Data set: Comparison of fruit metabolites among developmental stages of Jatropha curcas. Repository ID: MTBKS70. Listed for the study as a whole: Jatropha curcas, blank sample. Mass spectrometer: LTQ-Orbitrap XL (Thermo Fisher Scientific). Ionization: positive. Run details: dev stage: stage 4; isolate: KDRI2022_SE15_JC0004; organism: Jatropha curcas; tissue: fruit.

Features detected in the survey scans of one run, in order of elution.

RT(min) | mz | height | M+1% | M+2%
4.53 | 819.916 | 3.9e4 | - | -
4.56 | 551.352 | 1.7e5 | - | -
4.56 | 131.052 | 7.9e4 | - | -
4.56 | 145.068 | 7.2e4 | - | -
4.56 | 300.290 | 5.5e4 | - | -
4.56 | 155.107 | 4.1e4 | - | -
4.56 | 235.175 | 3.8e4 | - | -
4.59 | 145.050 | 1.4e5 | - | -
4.59 | 121.124 | 4.6e4 | - | -
4.62 | 195.621 | 4.9e4 | - | -
4.65 | 112.006 | 3.6e5 | - | -
4.65 | 146.165 | 4.8e4 | - | -
4.68 | 548.604 | 3.4e5 | 50 | -
4.68 | 411.454 | 3.1e5 | 27 | -
4.68 | 563.339 | 9.5e4 | - | -
4.68 | 161.030 | 8.8e4 | - | -
4.71 | 562.337 | 3.8e5 | 78 | -
4.71 | 217.989 | 6.6e4 | - | -
4.71 | 570.595 | 6.2e4 | 103 | -
4.71 | 139.074 | 4.1e4 | - | -
4.71 | 235.177 | 3.8e4 | - | -
4.73 | 585.930 | 5.7e4 | 135 | -
4.73 | 243.989 | 4.9e4 | - | -
4.76 | 130.522 | 3.6e5 | - | -
4.76 | 110.007 | 3.3e5 | - | -
4.76 | 119.014 | 1.6e5 | - | -
4.76 | 411.925 | 1.3e5 | - | -
4.76 | 280.980 | 1.2e5 | - | -
4.76 | 431.437 | 1.2e5 | - | -
4.76 | 140.526 | 9.8e4 | - | -
4.76 | 110.002 | 9.2e4 | - | -
4.76 | 110.003 | 9.2e4 | - | -
4.76 | 289.985 | 8.6e4 | - | -
4.76 | 281.978 | 8.5e4 | 49 | -
4.76 | 356.923 | 7.5e4 | - | -
4.76 | 170.062 | 7.2e4 | - | -
4.76 | 545.918 | 6.0e4 | - | -
4.76 | 290.984 | 5.5e4 | - | -
4.78 | 139.528 | 2.7e5 | - | -
4.78 | 218.984 | 2.7e5 | 21 | 27
4.78 | 228.108 | 2.5e5 | 12 | -
4.78 | 339.967 | 2.0e5 | - | -
4.78 | 412.921 | 1.7e5 | 37 | -
4.78 | 122.532 | 1.5e5 | - | -
4.78 | 546.417 | 1.1e5 | - | -
4.78 | 338.968 | 1.1e5 | - | -
4.78 | 444.984 | 1.1e5 | 30 | -
4.78 | 112.068 | 1.1e5 | - | -
4.78 | 131.521 | 1.1e5 | - | -
4.78 | 281.480 | 8.8e4 | - | -
4.78 | 451.951 | 7.1e4 | - | -
4.78 | 167.067 | 6.9e4 | - | -
4.78 | 265.023 | 6.8e4 | - | -
4.78 | 381.463 | 6.8e4 | - | -
4.78 | 265.011 | 6.6e4 | - | -
4.78 | 612.888 | 6.0e4 | - | -
4.78 | 124.025 | 5.6e4 | - | -
4.78 | 102.055 | 5.3e4 | - | -
4.78 | 401.940 | 5.1e4 | - | -
4.78 | 355.981 | 5.0e4 | - | -
4.78 | 347.974 | 5.0e4 | - | -
4.78 | 577.451 | 3.7e4 | - | -
4.78 | 267.483 | 3.5e4 | - | -
4.78 | 143.551 | 3.3e4 | - | -
4.81 | 143.051 | 3.1e5 | - | -
4.81 | 383.930 | 2.8e5 | - | -
4.81 | 270.946 | 2.7e5 | 27 | 12
4.81 | 130.041 | 2.2e5 | - | -
4.81 | 123.040 | 2.0e5 | - | -
4.81 | 184.960 | 1.7e5 | - | -
4.81 | 269.011 | 1.6e5 | - | -
4.81 | 498.907 | 1.6e5 | 51 | -
4.81 | 249.046 | 1.3e5 | - | -
4.81 | 582.895 | 1.0e5 | 82 | -
4.81 | 125.040 | 9.3e4 | - | -
4.81 | 231.035 | 8.3e4 | - | -
4.81 | 288.042 | 7.9e4 | - | -
4.81 | 120.013 | 6.4e4 | - | -
4.81 | 103.561 | 6.1e4 | - | -
4.81 | 460.933 | 5.9e4 | - | -
4.81 | 302.058 | 5.8e4 | - | -
4.81 | 469.915 | 5.6e4 | - | -
4.81 | 190.075 | 5.2e4 | - | -
4.81 | 225.982 | 5.1e4 | - | -
4.81 | 545.418 | 4.9e4 | - | -
4.81 | 446.936 | 4.9e4 | - | -
4.81 | 531.420 | 4.8e4 | - | -
4.81 | 586.597 | 4.6e4 | - | -
4.81 | 188.737 | 4.2e4 | - | -
4.81 | 162.564 | 4.2e4 | - | -
4.81 | 188.718 | 4.2e4 | - | -
4.81 | 577.521 | 4.0e4 | - | -
4.81 | 340.928 | 3.9e4 | - | -
4.81 | 314.954 | 3.6e4 | - | -
4.83 | 303.078 | 3.6e5 | 20 | 37
4.83 | 132.998 | 3.1e5 | 10 | -
4.83 | 188.077 | 3.1e5 | - | -
4.83 | 384.927 | 3.0e5 | 42 | 23
4.83 | 311.973 | 2.9e5 | 26 | -
4.83 | 134.045 | 2.7e5 | - | -
